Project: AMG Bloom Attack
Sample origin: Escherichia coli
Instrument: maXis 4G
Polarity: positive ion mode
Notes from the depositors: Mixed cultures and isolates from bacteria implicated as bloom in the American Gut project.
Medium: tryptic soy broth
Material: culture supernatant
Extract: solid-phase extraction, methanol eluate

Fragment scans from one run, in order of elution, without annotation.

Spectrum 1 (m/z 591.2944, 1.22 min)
[591.298, 1.00], [332.141, 0.39], [110.072, 0.28], [223.158, 0.21], [178.132, 0.19], [333.150, 0.16], [239.153, 0.15], [136.074, 0.14], [251.151, 0.13], [129.102, 0.13], [412.227, 0.13], [517.768, 0.11], [582.294, 0.11], [179.134, 0.11], [224.159, 0.11], [474.257, 0.10], [245.134, 0.10], [417.223, 0.10].

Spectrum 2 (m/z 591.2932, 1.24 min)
[591.293, 1.00], [332.142, 0.84], [223.152, 0.36], [110.070, 0.31], [251.151, 0.26], [129.102, 0.23], [157.091, 0.15], [474.248, 0.12], [187.106, 0.12], [86.096, 0.11], [178.131, 0.11], [224.157, 0.10], [425.719, 0.10], [424.737, 0.09], [485.832, 0.09], [361.202, 0.09], [136.079, 0.09], [171.109, 0.08].

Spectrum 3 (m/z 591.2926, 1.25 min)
[591.290, 1.00], [332.148, 0.76], [110.072, 0.47], [178.134, 0.35], [223.148, 0.34], [582.287, 0.20], [244.133, 0.18], [240.137, 0.17], [333.154, 0.17], [235.089, 0.14], [425.723, 0.14], [242.116, 0.11], [83.057, 0.11], [229.124, 0.11], [264.131, 0.11], [251.153, 0.11], [258.109, 0.09], [259.107, 0.09].

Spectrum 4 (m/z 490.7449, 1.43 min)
[360.688, 1.00], [361.188, 0.41], [116.069, 0.16], [110.072, 0.10], [361.689, 0.09], [129.100, 0.08], [245.127, 0.07], [244.129, 0.07], [229.153, 0.07], [120.080, 0.05], [84.080, 0.05], [261.121, 0.04], [341.181, 0.03], [488.247, 0.03], [176.113, 0.03], [303.150, 0.03], [181.063, 0.03], [147.079, 0.03].

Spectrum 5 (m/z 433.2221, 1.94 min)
[318.162, 1.00], [120.081, 0.87], [286.165, 0.42], [318.668, 0.42], [244.164, 0.23], [229.096, 0.22], [181.098, 0.22], [186.090, 0.16], [86.095, 0.15], [231.116, 0.15], [125.070, 0.14], [300.167, 0.14], [319.171, 0.13], [158.091, 0.12], [159.084, 0.12], [130.087, 0.11], [110.073, 0.10], [287.151, 0.10].

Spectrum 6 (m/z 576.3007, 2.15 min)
[314.170, 1.00], [576.299, 0.39], [217.119, 0.33], [419.720, 0.29], [266.124, 0.29], [110.071, 0.27], [155.092, 0.24], [235.118, 0.19], [363.178, 0.15], [315.171, 0.15], [468.246, 0.14], [420.222, 0.13], [428.212, 0.13], [249.097, 0.10], [288.191, 0.10], [331.160, 0.10], [245.129, 0.09], [573.317, 0.09].

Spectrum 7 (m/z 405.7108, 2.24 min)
[136.075, 1.00], [244.129, 0.37], [129.101, 0.18], [147.044, 0.13], [91.053, 0.12], [147.076, 0.12], [119.049, 0.11], [137.079, 0.10], [181.096, 0.09], [391.197, 0.09], [84.081, 0.08], [120.082, 0.07], [84.044, 0.06], [130.048, 0.05], [239.149, 0.05], [245.130, 0.04], [292.129, 0.04], [227.101, 0.03].

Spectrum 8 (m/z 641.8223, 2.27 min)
[314.171, 1.00], [641.822, 0.55], [217.117, 0.36], [269.108, 0.33], [397.166, 0.22], [485.242, 0.18], [110.071, 0.16], [235.119, 0.16], [315.175, 0.14], [533.766, 0.13], [166.061, 0.11], [380.173, 0.11], [266.124, 0.10], [485.741, 0.09], [363.177, 0.09], [252.080, 0.08], [486.242, 0.08], [155.091, 0.07].

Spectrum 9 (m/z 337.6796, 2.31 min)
[244.129, 1.00], [143.118, 0.79], [147.076, 0.28], [233.128, 0.23], [130.049, 0.22], [261.122, 0.18], [136.075, 0.16], [171.112, 0.15], [227.102, 0.14], [245.130, 0.09], [84.044, 0.08], [268.166, 0.05], [144.120, 0.05], [116.070, 0.03], [84.080, 0.03], [101.071, 0.03], [262.126, 0.02], [234.131, 0.02].

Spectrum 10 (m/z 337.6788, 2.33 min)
[244.129, 1.00], [143.118, 0.78], [147.076, 0.23], [233.128, 0.23], [130.050, 0.20], [261.123, 0.18], [171.112, 0.16], [136.075, 0.14], [227.102, 0.13], [245.132, 0.09], [84.044, 0.08], [144.120, 0.05], [268.165, 0.05], [234.131, 0.03], [115.086, 0.03].

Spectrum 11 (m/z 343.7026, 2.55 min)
[229.155, 1.00], [214.129, 0.43], [142.097, 0.42], [156.095, 0.21], [169.108, 0.19], [186.135, 0.15], [112.086, 0.15], [311.184, 0.13], [127.086, 0.12], [120.080, 0.11], [230.157, 0.11], [197.103, 0.10], [155.081, 0.08], [157.108, 0.07], [217.134, 0.07], [183.149, 0.06], [86.097, 0.04], [215.133, 0.04].

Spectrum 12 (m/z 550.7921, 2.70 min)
[230.113, 1.00], [136.075, 0.34], [155.081, 0.25], [365.218, 0.18], [235.144, 0.17], [217.133, 0.17], [337.223, 0.13], [183.149, 0.11], [231.116, 0.11], [245.128, 0.11], [213.087, 0.10], [263.139, 0.09], [127.086, 0.07], [120.081, 0.06], [133.060, 0.06], [252.133, 0.05], [399.202, 0.04], [240.170, 0.04].

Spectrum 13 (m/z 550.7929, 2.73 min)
[230.114, 1.00], [136.075, 0.33], [365.219, 0.20], [155.081, 0.18], [235.144, 0.18], [217.133, 0.15], [337.223, 0.15], [231.115, 0.12], [213.087, 0.12], [183.149, 0.12], [245.128, 0.11], [263.138, 0.10], [120.080, 0.07], [399.204, 0.06], [133.060, 0.06], [127.086, 0.06], [252.135, 0.05], [366.220, 0.05].

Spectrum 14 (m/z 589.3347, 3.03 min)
[326.208, 1.00], [236.139, 0.34], [184.075, 0.30], [264.133, 0.29], [327.208, 0.24], [229.153, 0.22], [219.113, 0.18], [151.049, 0.15], [163.049, 0.14], [245.114, 0.10], [319.142, 0.08], [152.034, 0.07], [86.096, 0.07], [116.068, 0.06], [237.141, 0.06], [237.122, 0.05], [347.139, 0.05], [265.136, 0.04].

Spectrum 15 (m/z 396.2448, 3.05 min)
[212.117, 1.00], [353.196, 0.41], [229.155, 0.40], [195.089, 0.27], [185.107, 0.14], [325.201, 0.12], [213.126, 0.11], [223.149, 0.10], [86.098, 0.10], [230.157, 0.09], [223.088, 0.08], [154.087, 0.07], [280.181, 0.07], [194.113, 0.06], [280.140, 0.06], [378.149, 0.06], [155.075, 0.06], [394.177, 0.06].

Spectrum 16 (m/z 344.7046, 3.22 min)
[249.159, 1.00], [153.101, 0.38], [221.163, 0.33], [209.145, 0.20], [244.128, 0.19], [147.077, 0.19], [250.165, 0.18], [130.052, 0.12], [193.173, 0.11], [179.128, 0.10], [249.110, 0.09], [86.097, 0.08], [84.044, 0.08], [222.171, 0.07], [83.051, 0.07], [101.072, 0.07], [227.102, 0.06], [272.120, 0.06].

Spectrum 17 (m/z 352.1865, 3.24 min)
[235.107, 1.00], [352.186, 0.78], [179.116, 0.65], [236.110, 0.22], [116.071, 0.12], [194.120, 0.10], [123.056, 0.10], [307.207, 0.09], [279.201, 0.09], [207.114, 0.09], [129.069, 0.08], [166.089, 0.07], [130.066, 0.06], [152.145, 0.06], [210.185, 0.06], [105.068, 0.06], [138.077, 0.06], [180.115, 0.06].

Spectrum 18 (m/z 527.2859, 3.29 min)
[200.070, 1.00], [271.143, 0.34], [299.139, 0.29], [201.073, 0.15], [172.074, 0.14], [229.157, 0.12], [120.080, 0.04], [245.133, 0.03], [300.145, 0.03], [86.096, 0.03], [167.084, 0.03], [185.043, 0.03], [192.080, 0.02], [144.079, 0.02], [156.075, 0.02], [173.060, 0.02], [228.103, 0.02].

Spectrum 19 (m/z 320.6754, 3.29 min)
[192.076, 1.00], [116.072, 0.79], [287.144, 0.71], [220.072, 0.57], [256.189, 0.32], [315.144, 0.29], [221.070, 0.18], [174.062, 0.16], [120.070, 0.16], [202.057, 0.14], [183.148, 0.14], [166.055, 0.13], [149.038, 0.12], [146.065, 0.12], [201.076, 0.12], [274.158, 0.11], [86.096, 0.11], [166.008, 0.11].

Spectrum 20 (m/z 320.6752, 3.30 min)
[287.153, 1.00], [192.078, 0.63], [116.071, 0.61], [315.146, 0.44], [166.057, 0.21], [220.076, 0.18], [288.150, 0.18], [218.138, 0.13], [174.030, 0.12], [119.061, 0.11], [255.976, 0.10], [210.152, 0.10], [260.100, 0.10], [105.027, 0.09], [133.032, 0.09], [191.118, 0.08], [315.113, 0.08], [174.070, 0.08].

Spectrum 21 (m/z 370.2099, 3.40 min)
[273.134, 1.00], [301.129, 0.90], [229.154, 0.80], [178.060, 0.65], [206.055, 0.40], [183.149, 0.18], [274.138, 0.16], [160.051, 0.15], [302.132, 0.14], [86.097, 0.12], [188.045, 0.09], [230.158, 0.09], [211.145, 0.07], [255.121, 0.04], [273.084, 0.04], [144.079, 0.03], [179.067, 0.03], [303.133, 0.03].

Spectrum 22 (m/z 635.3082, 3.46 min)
[357.181, 1.00], [116.072, 0.21], [358.183, 0.20], [520.244, 0.15], [632.319, 0.10], [229.158, 0.08], [244.099, 0.08], [136.075, 0.07], [376.190, 0.07], [255.117, 0.07], [227.101, 0.07], [192.085, 0.07], [283.144, 0.06], [344.189, 0.06], [521.245, 0.06], [279.149, 0.05], [115.055, 0.05], [165.041, 0.05].

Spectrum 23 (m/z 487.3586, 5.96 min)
[487.360, 1.00], [133.098, 0.11], [81.032, 0.04], [283.047, 0.04], [343.060, 0.04], [233.144, 0.04], [147.060, 0.04], [457.975, 0.04], [358.943, 0.03], [317.081, 0.03], [360.965, 0.03], [485.328, 0.03], [175.073, 0.03], [438.539, 0.03], [422.748, 0.03], [127.962, 0.03], [174.923, 0.03], [407.281, 0.03].

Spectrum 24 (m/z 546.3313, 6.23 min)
[487.299, 1.00], [375.168, 0.94], [263.044, 0.93], [431.233, 0.79], [319.105, 0.78], [432.240, 0.29], [488.296, 0.22], [509.277, 0.17], [320.115, 0.12], [376.176, 0.11], [183.055, 0.08], [183.081, 0.07], [489.300, 0.06], [184.997, 0.06], [264.055, 0.06], [489.265, 0.06], [199.031, 0.05], [449.238, 0.05].

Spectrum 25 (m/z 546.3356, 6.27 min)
[487.297, 1.00], [431.236, 0.98], [375.172, 0.55], [263.046, 0.45], [319.109, 0.44], [488.301, 0.26], [432.236, 0.20], [376.171, 0.14], [509.284, 0.10], [264.050, 0.09], [320.109, 0.06], [489.298, 0.06], [487.224, 0.04], [243.082, 0.04], [263.001, 0.04], [505.303, 0.03], [195.117, 0.03], [487.408, 0.03].

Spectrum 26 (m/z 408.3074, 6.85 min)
[250.176, 1.00], [81.018, 0.26], [136.075, 0.21], [178.122, 0.14], [236.161, 0.12], [266.169, 0.12], [158.162, 0.11], [206.148, 0.11], [127.023, 0.11], [222.180, 0.11], [150.093, 0.11], [96.011, 0.10], [221.161, 0.10], [299.118, 0.10], [113.004, 0.09], [138.048, 0.09], [94.022, 0.08], [102.056, 0.08].

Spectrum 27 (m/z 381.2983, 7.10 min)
[381.301, 1.00], [117.977, 0.13], [319.817, 0.10], [359.240, 0.10], [363.242, 0.09], [216.041, 0.08], [177.161, 0.08], [379.283, 0.07], [208.071, 0.06], [379.196, 0.05], [351.078, 0.04].

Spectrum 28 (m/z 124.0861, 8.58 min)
[124.086, 1.00], [83.061, 0.03].

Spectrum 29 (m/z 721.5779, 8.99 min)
[721.578, 1.00], [397.274, 0.24], [190.903, 0.09], [398.284, 0.07], [402.759, 0.06], [468.483, 0.05], [161.026, 0.04], [399.282, 0.04], [285.810, 0.03], [82.938, 0.03], [216.111, 0.03], [219.098, 0.03], [562.785, 0.03], [191.870, 0.03], [240.963, 0.03], [254.958, 0.03], [95.086, 0.03], [96.922, 0.03].

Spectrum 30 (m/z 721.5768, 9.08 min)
[721.578, 1.00], [397.274, 0.27], [398.271, 0.06], [719.479, 0.04], [719.998, 0.04], [190.892, 0.03], [347.289, 0.03], [151.003, 0.03], [657.606, 0.02], [287.813, 0.02], [719.565, 0.02], [385.731, 0.02], [670.002, 0.02], [386.233, 0.02], [438.286, 0.02], [209.911, 0.02], [460.740, 0.02], [348.368, 0.02].
